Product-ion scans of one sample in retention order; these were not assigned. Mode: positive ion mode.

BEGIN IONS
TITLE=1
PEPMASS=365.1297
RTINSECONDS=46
113.982 10
114.135 13
139.153 8
183.099 11
193.881 10
194.994 9
251.021 12
253.258 10
255.080 8
258.998 11
268.104 9
274.813 9
285.140 9
286.008 9
294.885 9
302.051 11
324.323 14
328.187 10
333.993 12
341.819 9
358.948 9
365.133 100
END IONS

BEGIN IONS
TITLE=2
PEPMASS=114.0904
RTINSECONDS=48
110.146 31
114.091 100
END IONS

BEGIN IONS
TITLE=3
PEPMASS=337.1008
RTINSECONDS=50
104.116 3
133.167 14
194.106 12
195.857 3
198.187 15
225.136 12
247.139 17
254.880 3
279.123 13
303.291 6
313.832 9
314.223 24
316.125 21
335.221 17
337.104 100
END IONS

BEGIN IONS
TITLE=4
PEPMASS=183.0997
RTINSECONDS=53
125.060 26
127.111 37
141.959 100
143.961 38
145.830 22
157.967 17
181.013 27
181.067 27
183.100 86
END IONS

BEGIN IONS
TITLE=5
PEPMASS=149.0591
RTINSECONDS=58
92.117 45
92.885 23
99.947 34
103.956 24
105.041 35
105.059 31
106.036 41
107.053 27
108.079 46
119.061 16
127.049 39
129.017 33
130.964 36
131.999 32
147.060 31
149.058 100
END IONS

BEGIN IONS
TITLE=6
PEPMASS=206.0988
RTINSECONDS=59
118.076 32
125.981 29
141.090 29
143.082 34
144.078 34
146.048 28
147.063 36
186.950 18
188.069 100
189.074 28
END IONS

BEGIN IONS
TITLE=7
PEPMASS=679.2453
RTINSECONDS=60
123.136 5
267.054 7
313.125 18
315.195 35
337.105 25
338.118 27
365.134 100
365.237 37
366.137 33
376.861 23
379.172 28
386.110 35
512.403 5
610.092 27
626.140 32
END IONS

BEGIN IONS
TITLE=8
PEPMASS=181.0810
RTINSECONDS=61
102.932 65
107.085 89
113.964 83
118.947 96
141.950 74
146.935 72
159.971 91
165.053 78
165.091 59
165.967 93
181.084 100
END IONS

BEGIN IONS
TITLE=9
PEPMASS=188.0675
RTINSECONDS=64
118.069 35
132.937 36
133.006 9
137.021 38
141.921 32
141.964 38
144.075 30
146.052 33
151.148 25
153.050 40
153.090 28
153.124 28
154.081 61
161.001 35
175.112 45
183.035 44
188.069 100
END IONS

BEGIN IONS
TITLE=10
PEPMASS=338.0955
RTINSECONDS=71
201.875 70
216.070 100
239.237 54
248.954 11
256.000 76
274.923 70
301.129 65
311.148 59
END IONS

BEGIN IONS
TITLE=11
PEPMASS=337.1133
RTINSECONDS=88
135.050 100
179.949 87
201.073 80
244.998 89
329.394 39
334.176 98
END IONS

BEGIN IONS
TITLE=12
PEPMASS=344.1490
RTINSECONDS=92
105.033 49
111.101 42
112.995 50
113.073 5
163.071 100
164.072 41
185.080 47
197.024 35
201.146 37
233.077 35
297.194 38
END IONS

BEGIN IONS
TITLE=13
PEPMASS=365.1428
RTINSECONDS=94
148.049 61
151.871 61
191.878 59
221.068 41
251.078 90
252.781 78
277.098 98
299.132 51
323.145 51
341.227 100
350.850 75
363.162 84
363.260 57
END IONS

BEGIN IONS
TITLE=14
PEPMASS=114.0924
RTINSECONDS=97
113.025 16
113.075 17
113.891 14
113.938 11
114.091 100
END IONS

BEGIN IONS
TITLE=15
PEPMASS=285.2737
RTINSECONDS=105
119.085 35
140.106 16
169.016 31
205.200 33
227.063 38
245.178 38
248.888 42
257.240 40
285.274 100
END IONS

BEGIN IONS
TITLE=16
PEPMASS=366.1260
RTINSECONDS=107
147.974 55
156.090 87
175.086 23
244.098 72
279.130 68
286.140 100
300.366 85
313.061 68
319.023 17
319.190 40
324.995 38
331.185 74
340.357 62
355.282 57
END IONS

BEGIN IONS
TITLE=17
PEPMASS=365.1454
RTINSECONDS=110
89.894 56
127.912 100
159.063 75
204.155 56
208.889 71
218.967 40
222.115 69
252.971 60
292.063 75
299.088 73
303.923 92
306.252 65
323.149 46
323.217 60
341.165 54
344.663 60
344.896 54
359.791 60
361.988 44
363.227 71
363.303 65
END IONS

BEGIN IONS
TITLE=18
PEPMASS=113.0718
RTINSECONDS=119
113.056 100
END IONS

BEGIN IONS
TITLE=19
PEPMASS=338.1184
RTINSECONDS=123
107.078 58
137.135 71
146.882 100
152.040 55
167.117 82
183.103 72
207.032 63
210.010 74
221.978 55
222.041 60
227.048 49
227.967 57
257.237 63
275.071 77
291.114 68
293.063 68
293.176 69
295.053 72
296.052 57
296.203 65
300.056 52
319.208 52
END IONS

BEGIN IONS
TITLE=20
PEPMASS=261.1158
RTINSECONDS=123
192.786 34
214.927 35
231.100 6
241.116 45
241.159 37
245.072 32
261.120 100
END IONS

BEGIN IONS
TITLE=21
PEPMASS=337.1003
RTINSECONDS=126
80.897 4
151.090 12
223.773 17
282.171 8
285.195 5
313.208 12
319.197 15
320.065 12
331.145 2
335.217 9
335.250 11
337.104 100
END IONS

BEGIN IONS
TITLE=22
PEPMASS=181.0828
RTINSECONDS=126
78.029 38
97.968 58
99.097 8
113.959 9
123.076 21
131.950 23
138.950 20
141.959 100
156.132 29
157.978 23
159.965 35
END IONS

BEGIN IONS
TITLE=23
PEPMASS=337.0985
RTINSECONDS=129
77.971 64
118.134 79
150.989 74
163.003 67
193.007 72
195.062 69
199.060 51
224.092 41
225.106 67
237.001 67
240.288 95
244.997 59
247.052 74
249.064 82
275.009 87
283.956 56
295.063 80
295.717 52
319.684 80
334.176 100
335.188 62
335.219 56
END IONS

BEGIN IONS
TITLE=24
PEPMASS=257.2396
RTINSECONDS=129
105.002 100
117.091 46
135.113 65
143.105 63
146.123 45
181.046 51
188.021 51
213.892 52
215.988 45
230.045 56
237.212 63
239.111 73
END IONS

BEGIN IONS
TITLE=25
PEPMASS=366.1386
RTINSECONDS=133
136.869 61
197.082 47
208.136 65
248.057 43
266.269 61
281.182 53
301.146 59
325.069 43
327.248 56
333.125 39
337.155 56
342.228 49
356.735 41
356.852 35
361.964 37
366.135 100
END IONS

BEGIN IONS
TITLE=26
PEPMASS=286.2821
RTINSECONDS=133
117.091 17
151.981 48
154.131 35
249.312 24
284.150 44
284.291 43
286.279 100
END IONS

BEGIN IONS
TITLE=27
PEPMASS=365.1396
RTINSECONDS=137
151.104 19
166.138 16
222.049 6
224.906 8
244.991 3
273.065 18
321.830 23
338.142 16
342.195 13
363.174 19
363.219 22
365.134 100
END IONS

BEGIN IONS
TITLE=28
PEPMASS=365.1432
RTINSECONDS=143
131.968 67
150.027 68
157.183 27
223.097 51
232.078 86
235.013 38
239.092 59
259.919 75
263.025 89
281.102 67
291.151 65
300.977 46
301.011 16
322.762 78
323.210 51
326.780 57
329.209 100
339.934 46
343.212 56
346.187 33
363.295 33
END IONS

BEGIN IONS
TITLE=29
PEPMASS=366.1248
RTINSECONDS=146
165.001 100
165.164 65
179.901 61
184.822 10
187.156 65
192.808 66
243.102 68
254.105 63
281.078 66
284.089 10
284.136 61
294.731 35
297.935 52
321.201 73
322.794 53
326.869 56
342.172 35
END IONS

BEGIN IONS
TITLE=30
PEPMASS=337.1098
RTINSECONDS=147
99.929 56
127.035 51
137.989 48
161.147 52
181.085 43
189.073 46
219.128 68
225.072 63
225.103 100
225.153 46
228.029 46
231.054 65
245.973 48
249.060 44
290.024 49
293.178 57
297.873 61
304.189 54
316.163 59
324.104 60
335.118 46
335.154 71
END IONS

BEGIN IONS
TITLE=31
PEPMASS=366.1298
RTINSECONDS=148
138.996 65
174.969 97
178.132 37
212.085 88
243.118 43
277.930 77
289.821 48
301.117 50
310.035 73
312.975 100
319.064 65
321.001 70
324.165 62
327.038 62
329.227 60
348.229 45
350.160 75
END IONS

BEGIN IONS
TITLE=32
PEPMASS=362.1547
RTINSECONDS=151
147.133 78
163.069 80
167.977 74
175.015 89
191.024 85
200.853 56
210.073 63
236.092 78
261.214 52
295.108 48
296.025 72
315.096 100
316.128 63
343.149 50
360.255 43
END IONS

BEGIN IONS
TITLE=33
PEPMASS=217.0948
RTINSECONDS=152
128.063 40
130.118 51
142.062 37
144.080 100
145.088 34
171.155 57
178.125 42
179.069 31
199.127 40
215.058 55
215.088 64
215.120 41
END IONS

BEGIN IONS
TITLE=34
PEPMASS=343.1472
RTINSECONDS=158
105.032 34
106.037 46
113.036 54
122.057 11
135.084 28
163.071 100
163.116 35
183.054 34
187.096 35
192.971 42
199.183 26
203.896 11
230.105 38
231.060 39
250.073 35
283.090 24
288.065 27
301.038 32
341.157 20
341.219 17
END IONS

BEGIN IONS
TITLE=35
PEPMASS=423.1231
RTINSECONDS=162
111.037 7
123.042 19
139.037 24
140.038 7
143.067 7
158.062 8
165.052 8
179.068 7
207.106 7
223.090 9
226.113 8
249.084 8
261.072 8
273.070 9
291.085 100
292.095 8
337.100 9
347.276 8
367.251 9
403.057 8
405.117 12
421.353 7
END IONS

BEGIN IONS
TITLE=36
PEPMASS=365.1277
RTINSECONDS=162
133.105 45
142.073 11
167.065 100
237.148 48
243.097 40
254.213 18
275.094 55
284.922 41
303.128 33
319.047 60
323.213 43
344.766 37
345.076 34
358.911 30
END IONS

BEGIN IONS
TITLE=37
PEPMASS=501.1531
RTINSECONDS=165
132.100 46
135.038 33
156.953 45
181.059 39
217.132 26
227.114 42
240.071 67
245.134 32
265.237 33
275.034 27
291.086 36
330.051 29
333.004 30
337.176 34
383.262 32
396.114 17
448.075 30
463.508 35
467.497 12
498.267 26
501.157 100
END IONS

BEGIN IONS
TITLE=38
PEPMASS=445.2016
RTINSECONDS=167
95.046 39
97.029 38
109.023 32
122.068 47
137.067 59
143.085 42
159.112 41
166.053 30
213.121 14
247.129 34
257.000 29
265.142 100
266.147 44
268.162 39
275.335 28
278.318 23
283.152 40
322.944 20
359.205 31
412.339 33
431.091 19
443.402 15
END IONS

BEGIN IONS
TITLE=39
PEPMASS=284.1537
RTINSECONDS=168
99.077 59
123.038 78
123.080 57
133.033 75
144.922 70
184.106 52
193.145 75
205.083 71
207.143 78
217.124 68
224.139 62
225.109 60
226.110 59
244.935 76
267.079 57
267.119 60
268.098 79
269.152 84
271.078 78
282.107 60
282.134 76
282.157 100
END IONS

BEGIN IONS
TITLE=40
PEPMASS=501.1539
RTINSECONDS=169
198.050 7
207.043 8
211.072 7
220.061 7
222.991 6
237.117 7
254.052 7
265.004 6
287.171 7
295.169 6
298.131 6
301.080 7
333.139 15
339.989 6
342.180 7
343.111 8
393.176 7
404.733 7
406.092 7
409.158 8
494.105 6
501.156 100
END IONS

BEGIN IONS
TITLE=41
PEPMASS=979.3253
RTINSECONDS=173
224.909 12
314.114 16
329.169 15
377.065 14
422.126 15
446.795 15
499.134 11
501.159 100
502.168 27
503.144 17
503.225 17
523.026 16
631.088 11
697.221 14
723.543 13
726.222 15
734.970 13
737.746 16
748.081 11
757.183 18
794.138 19
914.565 16
END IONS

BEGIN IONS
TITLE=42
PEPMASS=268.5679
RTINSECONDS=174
157.093 47
169.089 57
170.975 24
197.088 57
207.058 54
209.963 28
211.101 38
216.113 58
216.980 59
221.122 50
223.205 54
230.930 20
242.050 38
244.070 51
245.028 59
248.141 58
249.113 100
251.069 51
251.138 70
259.059 62
261.092 16
266.257 54
END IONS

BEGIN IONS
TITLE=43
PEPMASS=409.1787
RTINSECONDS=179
136.057 20
136.077 19
141.027 20
182.049 19
191.063 17
223.142 24
240.078 18
241.137 17
249.080 19
257.324 19
260.964 17
263.135 22
284.201 22
330.171 17
360.089 18
367.084 21
367.156 19
374.234 20
388.679 17
406.662 18
407.206 19
409.185 100
END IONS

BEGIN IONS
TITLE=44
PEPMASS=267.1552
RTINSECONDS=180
107.082 12
110.104 11
112.089 14
131.089 14
135.851 12
145.045 12
161.100 13
171.072 12
177.088 12
187.070 20
191.038 14
201.138 14
204.081 14
219.102 13
223.110 11
249.115 55
257.145 12
258.030 12
261.932 14
265.106 24
265.141 19
267.158 100
END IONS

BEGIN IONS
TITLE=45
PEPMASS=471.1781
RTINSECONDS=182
110.075 50
123.047 31
155.079 34
200.994 31
203.022 31
229.014 36
234.090 38
241.134 33
278.087 34
279.136 39
283.148 70
289.093 35
298.310 38
326.240 31
409.230 31
413.651 39
418.112 34
433.849 31
469.113 33
469.181 39
469.229 58
471.180 100
END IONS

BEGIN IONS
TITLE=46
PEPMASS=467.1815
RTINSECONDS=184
142.812 77
161.029 100
165.047 86
167.071 58
181.046 93
181.131 74
267.147 47
278.104 65
281.134 65
283.152 67
288.130 61
311.095 70
325.098 75
341.011 53
349.242 93
359.115 58
384.210 68
395.940 61
407.180 61
445.111 61
450.916 56
459.733 81
END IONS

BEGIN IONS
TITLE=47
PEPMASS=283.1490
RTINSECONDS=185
109.102 12
111.117 11
127.046 10
135.114 9
136.123 12
145.112 10
149.129 12
152.074 10
179.965 10
201.185 11
207.175 14
211.952 11
219.017 14
221.128 9
227.057 12
228.078 13
243.224 10
247.139 10
250.149 9
279.033 10
281.133 17
283.148 100
END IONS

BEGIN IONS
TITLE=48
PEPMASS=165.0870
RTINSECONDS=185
105.030 30
115.976 49
120.078 40
125.981 27
131.003 35
131.048 26
146.937 38
163.035 42
163.079 62
163.112 44
165.088 100
END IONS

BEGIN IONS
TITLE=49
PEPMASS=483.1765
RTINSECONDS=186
107.049 20
146.034 24
182.051 20
183.097 22
207.054 20
207.889 29
219.995 24
239.079 22
242.074 20
286.126 28
299.148 21
305.130 24
315.125 34
326.103 20
329.133 22
343.099 45
404.120 21
480.540 27
481.263 33
481.312 23
481.566 26
483.183 100
END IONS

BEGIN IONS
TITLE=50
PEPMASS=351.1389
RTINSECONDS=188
134.059 48
137.060 56
143.076 60
177.061 71
183.046 46
207.161 59
241.023 48
251.082 44
264.156 55
266.149 45
272.161 59
277.142 46
285.101 48
288.228 46
290.035 39
307.085 40
320.106 61
321.148 61
329.112 39
331.083 40
349.178 60
351.141 100
END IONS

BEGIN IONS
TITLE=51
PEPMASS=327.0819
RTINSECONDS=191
135.080 68
155.111 61
167.035 53
175.042 59
175.795 75
177.051 61
181.051 100
203.070 64
203.110 52
205.046 59
206.989 59
226.940 53
251.118 52
269.086 56
275.121 59
285.280 91
287.144 55
292.144 72
305.100 75
309.097 72
311.098 60
325.164 63
END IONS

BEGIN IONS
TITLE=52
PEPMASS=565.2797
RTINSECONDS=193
132.836 26
152.060 37
218.093 28
224.122 27
232.088 27
239.130 26
266.059 27
281.140 26
305.134 30
311.198 33
323.155 34
324.156 28
325.149 28
328.972 26
335.123 30
403.114 26
418.862 27
449.249 28
563.148 44
563.186 66
563.229 28
565.287 100
END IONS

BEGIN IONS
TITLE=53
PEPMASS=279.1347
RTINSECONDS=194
91.057 48
97.102 77
120.083 70
144.054 53
160.974 64
169.066 73
169.123 52
182.068 48
202.074 49
208.079 75
211.079 47
219.073 51
229.126 66
236.080 51
237.097 47
247.240 52
248.079 51
258.085 49
261.073 47
262.191 55
277.108 68
279.136 100
END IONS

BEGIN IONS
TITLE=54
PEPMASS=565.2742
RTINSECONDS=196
165.037 19
181.064 18
195.983 18
213.046 16
213.119 17
249.171 24
251.126 16
265.099 18
266.159 16
307.155 16
308.153 20
321.153 18
323.152 16
325.168 22
337.106 17
367.228 19
383.212 16
486.380 17
508.342 22
539.149 17
563.223 21
565.282 100
END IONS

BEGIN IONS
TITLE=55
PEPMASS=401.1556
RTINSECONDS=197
97.026 36
111.111 43
113.069 100
144.891 56
156.899 34
159.078 38
189.082 47
193.057 44
202.063 36
206.091 33
207.101 37
208.090 50
217.085 40
247.127 43
248.082 35
252.133 50
316.098 33
321.081 52
365.198 47
395.228 42
399.221 47
401.157 86
END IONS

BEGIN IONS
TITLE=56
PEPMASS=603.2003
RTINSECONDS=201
169.050 19
173.085 20
246.151 22
282.081 16
293.162 16
305.138 17
307.148 18
321.106 18
323.195 18
325.163 16
337.089 22
355.151 16
364.962 17
382.180 17
410.084 19
420.757 17
452.147 17
520.181 25
581.650 19
600.200 16
601.180 18
603.203 100
END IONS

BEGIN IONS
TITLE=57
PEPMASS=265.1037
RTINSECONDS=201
91.051 39
111.084 31
115.056 46
117.068 33
124.087 47
133.066 35
145.100 33
147.053 35
153.122 31
156.054 42
166.174 33
190.059 31
191.111 32
194.109 31
217.080 34
219.276 34
220.135 33
227.117 34
230.133 36
235.096 34
249.109 100
263.111 39
END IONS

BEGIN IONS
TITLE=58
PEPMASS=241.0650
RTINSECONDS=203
125.051 10
125.093 11
126.092 10
141.095 10
143.104 16
159.063 20
165.126 10
175.091 11
181.047 39
182.052 13
188.086 13
190.076 10
193.162 10
207.040 9
207.135 15
215.055 12
221.113 10
222.070 10
222.096 11
229.095 11
239.123 15
241.068 100
END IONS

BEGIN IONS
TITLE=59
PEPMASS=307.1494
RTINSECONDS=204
134.973 15
147.084 19
153.085 21
163.002 18
179.109 14
195.108 17
195.776 16
197.112 14
214.970 13
215.087 15
227.132 15
230.936 16
233.148 14
256.172 23
266.136 17
273.143 15
283.064 19
289.171 18
290.133 14
290.855 20
305.114 16
307.148 100
END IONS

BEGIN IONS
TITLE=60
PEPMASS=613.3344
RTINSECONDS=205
84.031 8
155.064 9
223.136 9
263.086 9
267.147 17
273.186 9
305.138 8
309.177 11
327.194 8
354.213 10
365.135 10
367.171 8
416.254 8
443.164 10
448.177 8
461.078 9
503.028 9
509.621 11
516.718 8
538.187 9
611.333 8
613.340 100
END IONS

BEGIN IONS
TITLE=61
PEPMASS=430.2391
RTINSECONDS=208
99.038 17
101.020 16
159.062 18
159.922 17
190.213 17
194.078 14
198.047 15
199.012 15
216.120 37
267.157 29
268.062 18
284.120 22
303.086 22
354.198 19
376.238 14
384.432 19
414.290 15
423.173 15
423.243 23
428.230 20
428.710 21
430.243 100
END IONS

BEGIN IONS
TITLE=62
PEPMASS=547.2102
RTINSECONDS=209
112.990 25
135.022 25
137.056 29
137.093 26
209.053 34
211.049 26
267.146 24
267.168 39
285.132 45
305.129 24
307.151 25
321.126 48
364.114 28
386.092 26
420.079 24
511.293 24
515.795 32
528.781 24
544.178 25
545.205 40
545.304 31
547.207 100
END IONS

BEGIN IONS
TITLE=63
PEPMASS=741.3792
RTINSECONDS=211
177.056 7
258.084 13
290.079 7
314.124 7
320.082 7
325.030 8
335.093 9
369.172 8
397.180 7
411.205 9
444.216 9
536.844 9
600.195 7
601.204 11
625.166 9
632.158 8
633.365 8
686.713 10
721.419 9
737.460 10
739.277 10
741.389 100
END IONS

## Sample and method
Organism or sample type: Homo sapiens
Mass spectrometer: maXis
Study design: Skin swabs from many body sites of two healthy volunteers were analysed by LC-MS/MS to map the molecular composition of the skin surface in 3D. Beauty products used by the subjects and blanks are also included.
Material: skin swab
Extract: ethanol-water (1:1)
Clinical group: healthy
Method: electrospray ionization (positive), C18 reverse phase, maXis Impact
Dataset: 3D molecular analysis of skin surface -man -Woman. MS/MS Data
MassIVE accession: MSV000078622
